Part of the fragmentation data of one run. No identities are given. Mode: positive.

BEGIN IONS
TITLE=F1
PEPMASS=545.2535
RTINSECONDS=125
86.0131 24
171.0469 68
189.0594 24
191.0391 48
242.0916 87
262.0834 23
357.1280 26
432.1652 100
433.1691 24
545.2532 46
END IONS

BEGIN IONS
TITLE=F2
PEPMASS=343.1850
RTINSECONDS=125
70.0140 29
84.0331 4
86.0500 7
104.9908 5
110.0301 10
127.0483 100
128.0513 9
155.0483 66
183.1196 16
211.1169 4
END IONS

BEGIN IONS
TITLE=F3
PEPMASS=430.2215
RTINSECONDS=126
86.0130 17
86.0493 17
102.0125 11
127.0483 6
141.0303 11
159.0446 11
189.0591 100
190.0619 8
255.1234 6
329.1809 9
END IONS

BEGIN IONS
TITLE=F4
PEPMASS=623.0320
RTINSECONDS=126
393.9600 16
413.9684 9
415.9641 13
455.9809 18
475.9872 18
477.9822 30
540.0029 87
541.0056 10
558.0134 28
623.0311 100
END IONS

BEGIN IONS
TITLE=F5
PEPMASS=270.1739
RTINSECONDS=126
98.0161 20
138.0917 10
141.0675 20
148.9369 19
166.0938 11
166.9505 25
183.1208 60
210.9469 28
211.1183 100
270.1742 21
END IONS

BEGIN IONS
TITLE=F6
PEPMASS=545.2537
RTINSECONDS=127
86.0122 19
171.0465 76
191.0382 50
199.1175 21
242.0914 67
243.0935 18
357.1271 33
432.1656 100
433.1668 19
545.2524 58
END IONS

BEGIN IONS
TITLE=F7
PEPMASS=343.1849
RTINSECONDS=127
70.0138 26
86.0495 6
110.0301 5
127.0484 100
128.0511 5
155.0483 62
156.0525 6
183.1202 14
189.0948 4
286.1588 5
END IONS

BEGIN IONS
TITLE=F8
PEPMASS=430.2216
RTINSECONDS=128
86.0130 16
86.0488 16
102.0115 7
127.0490 6
141.0317 8
159.0438 14
189.0592 100
190.0616 11
255.1240 6
329.1812 6
END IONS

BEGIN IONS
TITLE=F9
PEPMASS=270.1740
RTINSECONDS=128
98.0159 27
141.0674 22
148.9374 29
150.9353 15
166.9502 24
183.1198 65
210.9470 37
211.1187 100
212.1242 13
270.1740 17
END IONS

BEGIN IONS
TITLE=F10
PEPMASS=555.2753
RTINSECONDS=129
127.0486 15
155.0484 31
171.0455 30
189.0591 38
268.1099 12
286.1227 100
287.1257 17
343.1486 18
456.2030 46
555.2759 46
END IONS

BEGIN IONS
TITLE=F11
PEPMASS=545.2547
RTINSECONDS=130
86.0133 22
171.0455 72
189.0591 25
191.0392 49
242.0917 64
262.0830 17
357.1272 27
432.1645 100
433.1700 17
545.2576 58
END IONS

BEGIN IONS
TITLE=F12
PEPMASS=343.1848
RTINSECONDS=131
70.0138 26
86.0496 5
110.0297 6
127.0484 100
128.0520 7
155.0484 67
156.0526 4
183.1205 12
189.0953 3
286.1594 4
END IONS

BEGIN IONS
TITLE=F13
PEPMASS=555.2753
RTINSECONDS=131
127.0485 16
155.0484 29
171.0459 30
189.0587 34
268.1099 13
286.1227 100
287.1259 17
343.1486 19
456.2028 46
555.2764 42
END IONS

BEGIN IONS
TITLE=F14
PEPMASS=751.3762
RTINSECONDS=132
226.0966 3
244.1432 11
283.0857 5
301.1707 18
302.1745 4
380.1467 7
451.1870 6
469.2698 6
526.2938 4
751.3768 100
END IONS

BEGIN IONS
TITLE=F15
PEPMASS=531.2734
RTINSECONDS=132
143.0467 26
147.0417 25
171.0459 70
173.0617 32
189.0590 27
254.0937 29
272.1065 66
343.1477 30
418.1858 100
531.2754 51
END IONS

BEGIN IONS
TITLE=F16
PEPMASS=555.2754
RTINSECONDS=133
127.0487 16
155.0482 31
171.0458 37
189.0586 44
268.1095 13
286.1225 100
287.1258 16
343.1484 18
456.2025 45
555.2751 42
END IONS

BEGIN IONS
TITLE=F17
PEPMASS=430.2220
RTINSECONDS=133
86.0127 17
86.0493 18
127.0478 4
129.0283 4
141.0309 4
155.0484 4
159.0434 5
171.0452 5
189.0591 100
190.0617 7
END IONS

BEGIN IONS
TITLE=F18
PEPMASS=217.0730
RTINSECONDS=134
98.9318 16
116.9460 14
132.9210 9
134.9598 11
143.0378 9
144.0459 100
145.0487 9
150.9347 24
152.9732 9
168.9485 5
END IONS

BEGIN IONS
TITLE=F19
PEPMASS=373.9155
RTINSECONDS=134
86.0130 25
86.0497 40
102.0114 17
110.0294 61
129.0283 14
129.0650 38
132.0283 100
141.0298 21
159.0434 21
171.0461 18
END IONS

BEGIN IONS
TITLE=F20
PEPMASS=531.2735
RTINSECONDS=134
86.0129 52
129.0638 36
143.0459 39
155.0479 46
171.0460 99
189.0594 66
272.1053 90
343.1484 38
418.1859 100
531.2786 56
END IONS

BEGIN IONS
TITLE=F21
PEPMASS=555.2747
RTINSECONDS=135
127.0485 19
155.0481 30
171.0461 36
189.0589 44
213.0981 12
286.1223 100
287.1255 12
343.1487 20
456.2019 41
555.2756 44
END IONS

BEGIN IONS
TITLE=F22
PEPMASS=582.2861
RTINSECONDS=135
155.0491 23
171.0460 50
187.0801 27
244.1078 23
268.1102 30
311.1561 28
339.1525 39
396.1783 48
412.2108 32
582.2875 100
END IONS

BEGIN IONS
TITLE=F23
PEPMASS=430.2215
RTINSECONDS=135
70.0142 6
86.0129 18
86.0497 17
110.0289 6
129.0287 7
129.0651 8
155.0497 7
159.0436 7
189.0589 100
190.0627 7
END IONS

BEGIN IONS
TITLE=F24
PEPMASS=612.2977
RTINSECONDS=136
155.0484 14
171.0460 31
189.0592 32
268.1110 14
286.1229 100
287.1252 13
343.1483 11
454.2238 17
456.2031 73
457.2061 18
END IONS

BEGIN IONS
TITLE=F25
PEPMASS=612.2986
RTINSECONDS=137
155.0482 15
171.0460 33
189.0587 31
268.1104 13
286.1225 100
287.1239 14
343.1485 12
454.2220 16
456.2033 73
457.2053 19
END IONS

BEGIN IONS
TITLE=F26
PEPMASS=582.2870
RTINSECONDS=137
127.0482 33
155.0482 33
171.0457 54
187.0797 31
189.0591 41
244.1084 29
339.1534 38
396.1783 45
412.2105 30
582.2874 100
END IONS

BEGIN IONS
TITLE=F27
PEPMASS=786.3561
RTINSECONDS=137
189.0589 100
190.0620 8
500.2415 6
501.2296 6
515.2043 7
628.3043 13
692.3118 7
703.2916 11
783.3696 6
786.3578 18
END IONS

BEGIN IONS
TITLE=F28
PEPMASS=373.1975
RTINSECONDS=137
86.0125 24
86.0498 60
101.0277 16
110.0292 26
129.0283 21
129.0648 25
132.0282 100
143.0459 14
204.1084 11
261.1363 14
END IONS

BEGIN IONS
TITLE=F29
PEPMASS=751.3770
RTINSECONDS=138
155.0489 6
189.0595 4
226.0955 4
244.1436 11
283.0861 6
301.1717 19
380.1461 7
451.1889 6
469.2719 7
751.3760 100
END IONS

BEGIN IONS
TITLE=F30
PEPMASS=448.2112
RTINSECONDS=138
86.0130 45
127.0482 39
129.0646 37
141.0301 41
159.0437 55
171.0455 58
189.0591 100
270.1320 45
355.1735 60
442.2344 62
END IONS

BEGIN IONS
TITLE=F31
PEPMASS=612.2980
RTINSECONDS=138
129.0641 7
155.0483 14
171.0459 33
189.0585 31
268.1106 13
286.1223 100
287.1256 14
343.1486 11
456.2027 69
457.2056 18
END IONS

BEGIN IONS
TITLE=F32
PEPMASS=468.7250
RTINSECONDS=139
70.0137 43
171.0457 32
173.0620 28
189.0589 99
197.0761 48
214.1054 43
241.1081 54
286.1222 100
374.6808 36
384.1895 44
END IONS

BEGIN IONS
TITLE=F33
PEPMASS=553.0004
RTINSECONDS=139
70.0135 22
86.0129 19
127.0484 100
129.0645 66
143.0459 20
155.0484 65
171.0457 43
186.0951 30
268.1105 14
396.2124 11
END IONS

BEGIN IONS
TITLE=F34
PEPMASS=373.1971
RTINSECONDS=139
86.0134 18
86.0493 53
101.0279 11
110.0289 10
129.0277 17
129.0639 12
132.0284 100
143.0458 6
143.0821 7
171.0460 7
END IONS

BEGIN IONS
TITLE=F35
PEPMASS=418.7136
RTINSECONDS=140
70.0140 26
86.0131 15
127.0483 87
129.0644 18
155.0484 100
226.0948 22
255.1245 32
283.1228 16
312.1515 22
329.1795 34
END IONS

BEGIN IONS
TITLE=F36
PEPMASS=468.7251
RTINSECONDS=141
70.0139 50
155.0479 29
171.0459 33
189.0593 98
197.0759 48
214.1046 34
241.1087 44
286.1226 100
374.6806 29
384.1891 48
END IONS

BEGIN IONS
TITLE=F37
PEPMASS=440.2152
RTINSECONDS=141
70.0137 49
86.0128 22
127.0483 100
129.0646 24
143.0460 21
155.0477 98
171.0466 21
189.0587 60
286.1225 44
327.1642 20
END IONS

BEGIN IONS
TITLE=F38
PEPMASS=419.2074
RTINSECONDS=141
70.0139 21
127.0485 78
141.0666 11
155.0484 100
226.0954 21
255.1247 23
283.1223 10
312.1517 22
329.1793 36
390.6959 11
END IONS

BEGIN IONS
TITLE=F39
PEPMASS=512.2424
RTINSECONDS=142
70.0137 49
127.0478 41
129.0643 54
155.0485 58
171.0458 49
189.0588 57
244.1079 100
343.1596 73
414.1892 39
485.2412 33
END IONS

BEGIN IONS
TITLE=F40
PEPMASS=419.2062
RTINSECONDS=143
70.0139 27
127.0484 85
141.0671 11
155.0482 100
175.0887 9
226.0950 19
255.1244 25
312.1521 23
329.1794 36
390.6950 9
END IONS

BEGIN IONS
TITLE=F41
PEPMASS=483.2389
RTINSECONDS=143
70.0140 64
127.0485 63
141.0664 50
155.0485 98
171.0457 45
189.0590 55
242.0918 79
286.1233 48
411.2101 100
411.7106 49
END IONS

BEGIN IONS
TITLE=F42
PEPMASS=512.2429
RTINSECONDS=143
70.0136 60
127.0482 55
129.0649 59
155.0488 100
171.0456 45
187.0797 52
189.0592 92
215.1123 34
229.0948 42
244.1073 75
END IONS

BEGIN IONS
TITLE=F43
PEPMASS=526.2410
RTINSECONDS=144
70.0137 28
155.0488 24
187.0802 22
189.0589 73
286.1222 100
329.1438 32
383.6682 22
414.1909 23
432.1958 22
499.2227 35
END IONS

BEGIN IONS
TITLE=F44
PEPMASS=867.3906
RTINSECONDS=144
398.1948 16
414.1897 11
438.1908 10
454.1862 10
511.2475 63
512.2490 17
681.3224 100
682.3248 36
683.3279 9
867.3910 85
END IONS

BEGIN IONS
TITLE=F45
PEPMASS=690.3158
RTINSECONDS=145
187.0795 42
244.1080 27
357.1651 26
448.1927 19
454.2235 38
511.2478 21
624.2990 31
626.2862 53
626.7868 39
690.3167 100
END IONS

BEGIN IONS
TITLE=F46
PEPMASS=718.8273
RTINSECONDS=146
244.1078 70
414.1900 54
511.2473 68
512.2426 23
654.7966 92
655.2988 69
655.7993 26
681.3210 67
682.3237 25
718.8279 100
END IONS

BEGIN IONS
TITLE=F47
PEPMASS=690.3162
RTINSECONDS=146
187.0796 71
244.1075 26
357.1653 37
448.1922 27
454.2236 60
511.2471 23
624.2998 48
626.2859 75
626.7877 50
690.3171 100
END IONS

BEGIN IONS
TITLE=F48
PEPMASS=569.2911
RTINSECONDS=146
127.0486 20
155.0486 37
171.0460 32
189.0591 37
268.1105 15
286.1227 100
287.1256 15
343.1491 21
456.2032 43
569.2924 54
END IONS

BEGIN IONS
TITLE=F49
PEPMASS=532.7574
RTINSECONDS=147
86.0129 21
143.0466 23
155.0485 15
171.0458 38
361.6902 66
362.1916 29
446.7301 100
447.2312 59
447.7326 16
497.2785 33
END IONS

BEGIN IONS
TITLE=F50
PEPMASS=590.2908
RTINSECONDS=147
199.0814 30
227.0797 39
242.0920 36
284.1068 37
418.1854 35
511.2839 48
518.2578 100
518.7589 56
568.3072 35
590.2879 56
END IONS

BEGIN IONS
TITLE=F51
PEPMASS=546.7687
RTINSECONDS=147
70.0138 21
127.0485 91
155.0484 100
171.0460 22
189.0593 79
242.0932 22
284.1064 32
414.2260 23
511.2840 34
546.7701 40
END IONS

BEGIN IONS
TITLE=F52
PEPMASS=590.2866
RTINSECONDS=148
199.0810 27
227.0797 29
272.1059 27
284.1070 30
343.1488 28
418.1858 100
511.2849 30
518.2573 66
518.7582 39
590.2871 35
END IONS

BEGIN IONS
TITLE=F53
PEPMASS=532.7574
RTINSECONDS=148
86.0132 36
155.0490 35
171.0459 57
189.0593 53
361.1603 40
361.6892 76
362.1929 31
446.7293 100
447.2319 61
497.2798 37
END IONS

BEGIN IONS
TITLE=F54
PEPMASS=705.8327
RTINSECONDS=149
127.0484 17
129.0642 13
155.0485 33
189.0593 100
286.1225 83
287.1259 11
343.1491 21
383.1826 23
569.2910 19
705.8298 17
END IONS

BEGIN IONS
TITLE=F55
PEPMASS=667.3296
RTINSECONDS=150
127.0484 27
155.0484 30
242.0925 13
281.1070 10
299.1190 11
414.2265 9
511.2847 15
518.2593 13
568.3080 9
667.3293 100
END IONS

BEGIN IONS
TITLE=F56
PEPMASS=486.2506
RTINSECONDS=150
132.0284 30
143.0464 24
157.0648 27
171.0460 100
185.0636 44
242.0924 91
256.1458 35
284.1432 42
327.1889 62
355.1861 26
END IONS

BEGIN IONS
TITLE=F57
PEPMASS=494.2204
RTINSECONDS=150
86.0132 12
120.0414 54
121.0450 5
127.0485 7
131.0442 4
155.0487 11
159.0442 11
189.0590 100
190.0623 8
215.1157 5
END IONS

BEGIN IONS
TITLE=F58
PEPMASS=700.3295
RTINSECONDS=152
189.0592 100
190.0623 9
286.1228 9
415.1736 9
606.2877 13
613.7875 10
614.2827 16
614.7854 8
698.3394 40
700.3325 33
END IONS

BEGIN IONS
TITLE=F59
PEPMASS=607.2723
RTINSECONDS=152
120.0412 20
127.0485 23
171.0459 55
189.0590 100
244.1074 20
272.1056 53
318.1304 20
391.1872 20
419.1850 39
607.2727 33
END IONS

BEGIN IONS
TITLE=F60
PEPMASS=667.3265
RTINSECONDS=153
127.0486 36
155.0483 49
171.0463 18
189.0590 40
242.0925 21
286.1229 20
357.1666 31
483.2510 32
665.3605 17
667.3299 100
END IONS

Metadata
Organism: Xenorhabdus hominickii
Mass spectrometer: impact HD
Preparation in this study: Culture extracts by C18 SPE, resuspended in 80% methanol with amitriptyline standard; UltiMate 3000 UPLC, Kinetex C18 column (50x2.1 mm), Maxis Q-TOF, ESI positive, 5-100% acetonitrile gradient.
Study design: Four DSMZ bacterial strains were cultured in four DSMZ media at two temperatures and extracted with methanol or water by C18 SPE. The exometabolome was profiled by LC-MS/MS to validate the predicted ngercheumicin nonribosomal peptide cluster of Photobacterium galatheae.
This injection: strain: DSM 17903; medium: DSMZ medium 514; extract: methanol; setting: growth temperature 30 C
Dataset: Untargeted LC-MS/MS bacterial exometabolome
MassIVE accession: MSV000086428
